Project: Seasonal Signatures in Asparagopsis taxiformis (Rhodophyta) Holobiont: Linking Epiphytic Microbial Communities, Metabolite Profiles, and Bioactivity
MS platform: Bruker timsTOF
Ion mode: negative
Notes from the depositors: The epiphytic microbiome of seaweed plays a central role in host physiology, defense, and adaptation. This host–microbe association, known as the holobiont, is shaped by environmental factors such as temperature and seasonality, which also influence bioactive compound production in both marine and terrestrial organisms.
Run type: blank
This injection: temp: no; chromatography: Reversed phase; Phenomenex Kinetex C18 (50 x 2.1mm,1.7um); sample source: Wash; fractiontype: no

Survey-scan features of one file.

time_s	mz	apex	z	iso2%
518	361.869	1.6e3	-	-
518	410.826	1.6e3	-	-
519	328.881	5.3e3	-	-
520	344.878	2.7e3	-	-
524	239.078	1.2e4	1	-
524	301.052	1.7e3	-	-
525	221.067	2.2e3	-	-
526	261.060	2.5e3	-	-
528	293.176	4.6e4	1	-
528	236.105	1.2e4	1	-
528	221.154	8.0e3	-	-
528	220.147	7.5e3	-	-
528	315.158	3.1e3	-	-
531	434.850	3.6e3	-	-
532	394.851	5.1e3	-	-
532	500.815	2.7e3	-	-
533	262.908	1.8e3	-	-
534	246.943	1.9e3	-	-
535	288.888	3.1e3	-	-
538	546.825	2.0e3	-	-
538	401.870	1.8e3	-	-
539	244.906	3.9e3	-	-
539	397.860	2.3e3	-	-
539	184.968	1.8e3	-	-
540	540.813	1.5e3	-	-
541	166.957	2.3e3	-	-
543	122.968	9.9e3	-	-
543	470.839	1.6e3	-	-
544	522.806	1.8e3	-	-
544	562.800	1.7e3	-	-
546	209.155	2.2e3	-	-
546	458.828	1.9e3	-	-
546	408.856	1.6e3	-	-
548	204.913	4.2e3	-	-
550	235.122	1.3e4	1	-
550	221.155	9.6e3	1	-
552	292.192	7.0e3	-	-
552	220.147	1.9e3	-	-
553	277.185	1.0e4	1	-
553	206.155	1.9e3	-	-
556	265.149	3.7e3	-	-
558	291.200	8.1e3	-	-
561	311.169	5.4e3	-	-
564	118.952	2.6e3	-	-
565	305.216	5.4e3	-	-
565	392.856	2.0e3	-	-
567	138.911	2.2e3	-	-
567	178.903	2.0e3	-	-
568	325.185	5.4e3	-	-
571	274.181	3.5e3	-	-
574	286.891	2.9e3	-	-
575	269.249	1.4e4	-	-
575	339.200	9.1e3	1	-
576	199.170	3.2e3	-	-
577	246.899	4.2e3	-	-
577	180.926	2.2e3	-	-
578	270.252	2.9e3	-	-
579	473.282	7.7e3	1	-
581	535.212	2.8e3	-	-
581	575.205	1.7e3	-	-
581	470.242	1.6e3	-	-
586	489.268	4.0e3	1	-
586	469.239	3.9e3	-	-
588	429.247	7.9e3	1	-
588	487.205	2.2e3	-	-
589	447.257	2.0e3	-	-
591	511.251	2.1e3	-	-
591	213.186	1.6e3	-	-
592	365.164	7.6e3	-	-
593	466.226	1.8e3	-	-
595	297.244	1.8e3	-	-
595	223.028	1.8e3	-	-
595	527.199	1.7e3	-	-
595	239.060	1.7e3	-	-
596	366.166	3.2e3	-	-
596	419.151	2.1e3	-	-
597	407.265	7.1e4	1	11
597	467.287	1.5e4	1	13
597	465.224	4.9e3	-	-
597	134.973	2.5e3	-	-
600	443.142	2.1e3	-	-
601	239.202	5.1e3	-	-
603	116.972	3.0e3	-	-
604	172.843	2.0e3	-	-
605	205.160	1.1e5	1	-
605	443.242	3.5e4	1	-
608	295.265	6.6e4	1	3
608	227.202	4.5e4	1	-
610	467.230	4.2e3	1	-
610	369.281	3.4e3	-	-
610	521.220	1.8e3	-	-
611	672.294	4.2e3	1	-
611	454.273	2.7e3	-	-
611	221.067	1.9e3	-	-
613	448.241	1.7e3	-	-
614	445.240	1.6e4	1	-
614	172.958	3.3e3	-	-
614	218.831	1.5e3	-	-
615	453.271	7.9e3	-	-
615	281.249	4.4e3	-	-
615	343.268	2.2e3	-	-
615	284.265	2.1e3	-	-
615	465.307	1.6e3	-	-
617	658.278	3.6e3	-	-
617	534.303	2.8e3	-	-
618	253.218	8.8e4	1	-
618	719.318	2.2e3	-	-
618	435.297	1.6e3	-	-
619	331.289	5.3e3	-	-
621	305.198	4.3e4	1	9
622	330.291	2.8e4	-	-
622	339.327	1.1e4	1	-
622	381.374	4.0e3	-	-
622	643.575	2.8e3	-	-
622	351.203	2.2e3	-	-
622	367.162	1.8e3	-	-
622	655.458	1.7e3	-	-
623	353.307	1.5e4	1	-
623	551.363	2.9e3	-	-
623	476.386	1.6e3	-	-
623	421.282	1.5e3	-	-
625	241.218	6.6e4	1	-
625	617.483	9.4e3	-	-
625	405.287	4.4e3	-	-
625	534.354	3.4e3	-	-
625	704.300	1.6e3	-	-
626	389.309	8.6e4	1	7
626	126.905	7.1e4	-	-
626	687.579	2.4e4	1	24
626	641.573	1.3e4	-	-
626	376.297	7.2e3	-	-
626	718.315	6.2e3	-	-
626	216.833	2.5e3	-	-
626	509.262	2.4e3	-	-
626	619.484	1.9e3	-	-
626	696.615	1.6e3	-	-
627	329.288	1.0e5	-	-
627	701.594	2.2e4	1	23
627	533.407	2.0e4	1	-
627	678.553	1.4e4	-	-
627	587.340	6.7e3	1	-
627	653.459	3.0e3	1	-
627	593.374	2.3e3	1	-
627	417.341	2.1e3	-	-
627	377.295	1.8e3	-	-
627	690.283	1.8e3	-	-
627	785.670	1.6e3	1	-
627	357.320	1.6e3	-	-
627	471.274	1.5e3	-	-
629	473.385	4.3e4	1	11
629	509.362	3.2e4	1	45
629	519.391	3.2e4	1	14
629	679.549	1.4e4	1	16
629	449.295	1.1e4	1	29
629	365.266	4.3e3	-	-
629	579.358	2.6e3	1	-
630	283.265	5.1e5	1	2
630	375.294	2.5e4	-	-
630	279.233	1.2e4	1	-
630	239.078	1.1e4	1	-
630	613.561	1.1e4	1	-
630	642.576	7.3e3	-	-
630	182.989	3.5e3	-	-
630	351.252	2.8e3	-	-
630	341.223	2.6e3	-	-
630	323.257	2.4e3	-	-
630	130.944	2.1e3	-	-
630	529.463	2.0e3	-	-
631	677.550	2.7e4	-	-
631	112.986	1.3e4	-	-
631	533.352	7.8e3	-	-
631	618.485	4.4e3	-	-
631	441.263	4.2e3	-	-
631	535.352	2.1e3	-	-
631	704.596	1.7e3	-	-
631	406.288	1.6e3	-	-
632	686.309	1.6e4	1	-
632	351.291	6.8e3	-	-
632	312.291	5.5e3	-	-
632	589.338	3.4e3	-	-
632	704.571	1.6e3	-	-
632	732.592	1.5e3	-	-
633	100.934	3.3e3	-	-
633	299.044	1.7e3	-	-
635	267.233	1.1e4	1	-
635	640.303	2.0e3	-	-
635	513.361	1.8e3	-	-
635	469.230	1.5e3	-	-
636	447.237	2.7e3	-	-
637	700.324	1.5e4	1	-
637	676.279	2.7e3	-	-
639	236.916	8.9e3	-	-
639	516.288	4.1e3	-	-
639	411.257	2.3e3	-	-
639	476.276	1.9e3	-	-
639	174.887	1.6e3	-	-
640	238.912	3.6e3	-	-
640	154.947	2.9e3	-	-
640	237.916	1.8e3	-	-
640	496.282	1.6e3	-	-
642	118.927	3.1e3	-	-
643	276.875	2.8e3	-	-
644	525.211	3.6e3	1	66
644	134.973	2.0e3	-	-
644	198.897	1.8e3	-	-
645	471.224	2.5e3	-	-
646	134.895	9.6e3	-	-
646	196.903	2.2e3	-	-
647	136.892	3.9e3	-	-
647	261.060	1.5e3	-	-
648	255.233	9.9e4	1	2
649	180.926	2.3e3	-	-
650	246.898	4.1e3	-	-
651	138.911	2.7e3	-	-
653	352.863	4.7e3	-	-
654	429.214	3.7e3	-	-
655	472.180	2.0e3	-	-
655	156.921	1.9e3	-	-
655	469.180	1.7e3	-	-
656	475.179	3.6e3	-	-
656	392.856	3.4e3	-	-
656	284.868	2.5e3	-	-
656	473.179	2.3e3	-	-
656	474.180	2.0e3	-	-
656	248.895	1.8e3	-	-
656	288.888	1.5e3	-	-
658	116.929	7.7e4	-	-
658	114.934	4.7e3	-	-
658	286.891	3.7e3	-	-
658	118.952	3.5e3	-	-
658	178.903	2.7e3	-	-
659	281.249	7.5e3	1	-
659	458.828	2.2e3	-	-
659	390.832	2.0e3	-	-
659	240.871	1.5e3	-	-
660	117.929	9.9e3	-	-
662	176.896	2.8e3	-	-
662	166.958	2.0e3	-	-
663	244.875	4.1e3	-	-
663	562.800	2.1e3	-	-
664	640.781	2.2e3	-	-
664	328.887	1.9e3	-	-
664	474.848	1.6e3	-	-
665	522.807	2.7e3	-	-
665	350.840	2.1e3	-	-
666	375.870	3.4e3	-	-
668	612.798	8.5e3	-	-
668	546.825	4.3e3	-	-
668	824.726	4.1e3	-	-
668	579.812	3.0e3	-	-
668	665.780	2.5e3	-	-
668	580.813	2.1e3	-	-
668	559.816	2.1e3	-	-
668	482.872	1.9e3	-	-
669	400.869	3.4e4	-	-
669	312.915	1.3e4	-	-
669	376.907	3.8e3	-	-
669	718.762	3.2e3	-	-
669	632.794	2.7e3	-	-
670	930.690	1.8e3	-	-
670	685.777	1.7e3	-	-
670	673.767	1.7e3	-	-
670	587.799	1.7e3	-	-
670	160.950	1.7e3	-	-
671	334.897	3.2e4	-	-
671	440.861	1.4e4	-	-
671	506.833	9.5e3	-	-
671	456.805	1.7e3	-	-
671	840.699	1.7e3	-	-
672	228.932	2.3e4	-	-
672	367.883	7.3e3	1	-
672	416.842	6.3e3	-	-
672	416.900	2.7e3	-	-
672	628.772	2.4e3	-	-
672	620.785	2.1e3	-	-
673	294.904	2.2e4	-	-
673	347.887	8.1e3	-	-
673	408.856	3.4e3	-	-
673	401.871	2.7e3	-	-
674	194.906	2.0e4	-	-
674	195.906	3.9e3	-	-
674	470.840	1.7e3	-	-
674	425.848	1.6e3	-	-
675	355.874	2.1e3	-	-
675	609.790	1.5e3	-	-
675	576.804	1.5e3	-	-
676	384.877	3.0e3	-	-
676	184.968	2.2e3	-	-
676	540.819	2.0e3	-	-
677	456.835	4.0e3	-	-
677	381.872	1.6e3	-	-
679	246.943	2.4e3	-	-
680	144.976	1.4e4	-	-
680	417.860	3.3e3	-	-
680	373.886	1.6e3	-	-
683	556.802	1.8e3	-	-
684	450.840	2.0e3	-	-
685	436.843	2.2e3	-	-
686	311.893	1.7e3	-	-
686	348.888	1.5e3	-	-
688	564.793	1.7e3	-	-
691	397.860	1.9e3	-	-
694	370.873	2.3e3	-	-
695	272.884	2.9e3	-	-
698	264.909	2.0e3	-	-
703	224.916	1.9e3	-	-
703	330.880	1.6e3	-	-
718	154.948	1.6e3	-	-
722	217.003	2.7e3	-	-
724	142.996	1.8e3	-	-
734	118.952	1.6e3	-	-
735	450.841	1.5e3	-	-
747	246.930	1.6e3	-	-
753	450.821	1.5e3	-	-
754	564.792	1.6e3	-	-
756	425.845	1.8e3	-	-
758	262.908	1.8e3	-	-
758	381.869	1.5e3	-	-
760	144.965	2.1e3	-	-
761	291.896	2.9e3	-	-
762	344.878	2.8e3	-	-
762	306.898	2.3e3	-	-
762	143.916	2.0e3	-	-
769	261.060	2.7e3	-	-
770	221.067	2.3e3	-	-
772	239.078	1.1e4	1	-
773	315.158	3.3e3	-	-
773	301.052	1.7e3	-	-
774	293.176	4.4e4	1	-
774	236.106	1.1e4	1	-
774	221.154	7.7e3	-	-
774	220.147	7.5e3	-	-
777	156.943	2.2e3	-	-
777	361.868	1.6e3	-	-
778	397.860	2.4e3	-	-
779	556.804	1.6e3	-	-
780	311.893	2.5e3	-	-
780	372.862	1.6e3	-	-
780	375.870	1.5e3	-	-
781	410.825	1.7e3	-	-
783	134.973	1.6e3	-	-
785	364.875	2.7e3	-	-
790	434.849	3.8e3	-	-
790	450.840	2.0e3	-	-
792	204.913	4.6e3	-	-
792	182.989	2.5e3	-	-
792	284.868	1.8e3	-	-
792	540.814	1.6e3	-	-
793	209.155	2.2e3	-	-
795	118.927	1.5e3	-	-
797	235.122	1.4e4	1	-
797	221.155	9.4e3	-	-
797	292.192	7.0e3	-	-
798	277.184	9.9e3	1	-
798	408.856	1.5e3	-	-
799	206.155	1.8e3	-	-
800	562.800	1.5e3	-	-
802	265.148	3.2e3	-	-
802	297.153	2.3e3	-	-
802	401.870	1.6e3	-	-
804	291.200	7.7e3	-	-
805	138.910	2.1e3	-	-
808	311.169	4.6e3	-	-
812	305.216	4.3e3	-	-
812	305.198	3.9e3	-	-
812	178.903	2.0e3	-	-
813	408.268	2.1e3	-	-
814	255.233	2.6e3	-	-
814	134.895	1.5e3	-	-
815	389.309	6.2e3	-	-
815	134.973	1.7e3	-	-
816	325.184	5.3e3	-	-
816	330.291	3.7e3	-	-
816	429.213	1.9e3	-	-
817	246.899	3.1e3	-	-
817	180.926	1.7e3	-	-
818	269.249	3.0e3	-	-
818	365.165	2.1e3	-	-
818	390.312	1.8e3	-	-
819	407.265	5.9e3	-	-
819	283.264	1.6e3	-	-
820	329.288	1.5e4	-	-
820	352.864	3.6e3	-	-
820	274.182	3.3e3	-	-
824	118.952	3.0e3	-	-
824	286.891	2.7e3	-	-
825	199.171	2.0e3	-	-
826	116.973	1.8e3	-	-
827	339.200	5.4e3	-	-
830	392.857	2.5e3	-	-
832	556.800	1.8e3	-	-
833	244.906	3.9e3	-	-
833	628.771	1.9e3	-	-
834	166.958	2.4e3	-	-
835	184.968	1.9e3	-	-
837	310.878	5.1e3	-	-
839	262.908	1.6e3	-	-
840	612.798	5.5e3	-	-
840	408.856	3.2e3	-	-
840	401.871	2.5e3	-	-
